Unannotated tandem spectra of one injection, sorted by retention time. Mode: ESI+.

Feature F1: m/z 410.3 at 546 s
190.2  6 | 200.2  7 | 228.2  30 | 230.2  46 | 232.2  6 | 260.2  15 | 270.2  17 | 302.2  51 | 378.3  23 | 410.3  100

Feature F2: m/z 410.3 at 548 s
190.2  6 | 200.2  8 | 228.2  33 | 230.2  46 | 232.2  7 | 260.2  16 | 270.2  17 | 302.2  52 | 378.3  23 | 410.3  100

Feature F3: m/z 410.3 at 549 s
190.2  6 | 200.2  7 | 228.2  34 | 230.2  48 | 232.2  7 | 260.2  17 | 270.2  19 | 302.2  54 | 378.3  23 | 410.3  100

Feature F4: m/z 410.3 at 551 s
80.1  7 | 200.2  8 | 228.2  34 | 230.2  49 | 232.2  7 | 260.2  17 | 270.2  19 | 302.2  55 | 378.3  23 | 410.3  100

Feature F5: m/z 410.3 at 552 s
190.2  7 | 200.2  9 | 228.2  34 | 230.2  49 | 232.2  7 | 260.2  17 | 270.2  19 | 302.2  57 | 378.3  24 | 410.3  100

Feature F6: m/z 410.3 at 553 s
190.2  8 | 200.2  8 | 228.2  36 | 230.2  52 | 232.2  7 | 260.2  17 | 270.2  21 | 302.2  60 | 378.3  24 | 410.3  100

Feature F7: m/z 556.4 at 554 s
70.2  12 | 116.1  100 | 441.3  23 | 556.4  9

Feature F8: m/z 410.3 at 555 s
80.1  7 | 190.2  8 | 200.2  9 | 228.2  38 | 230.2  51 | 260.2  18 | 270.2  21 | 302.2  54 | 378.3  22 | 410.3  100

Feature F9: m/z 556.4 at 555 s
70.2  12 | 116.1  100 | 167.1  7 | 441.3  20 | 556.4  8

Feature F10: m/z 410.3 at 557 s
190.2  9 | 200.2  9 | 228.2  40 | 230.2  56 | 232.2  8 | 260.2  19 | 270.2  21 | 302.2  61 | 378.3  24 | 410.3  100

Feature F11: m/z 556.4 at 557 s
70.2  12 | 116.1  100 | 167.1  8 | 441.3  19 | 556.4  9

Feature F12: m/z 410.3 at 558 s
190.2  8 | 200.2  10 | 228.2  40 | 230.2  55 | 232.2  9 | 260.2  19 | 270.2  19 | 302.2  60 | 378.3  23 | 410.3  100

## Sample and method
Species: Streptomyces sp.
Material: culture supernatant and cell pellet extract
Method: positive mode LC-MS/MS
Time: 12 days
Medium: SM10
Strain: SCSIO 001680 (strain 63)
Project: Streptomyces sp. SCSIO 001680 associated with nudibranch
Tags: streptomyces metablom
Accession: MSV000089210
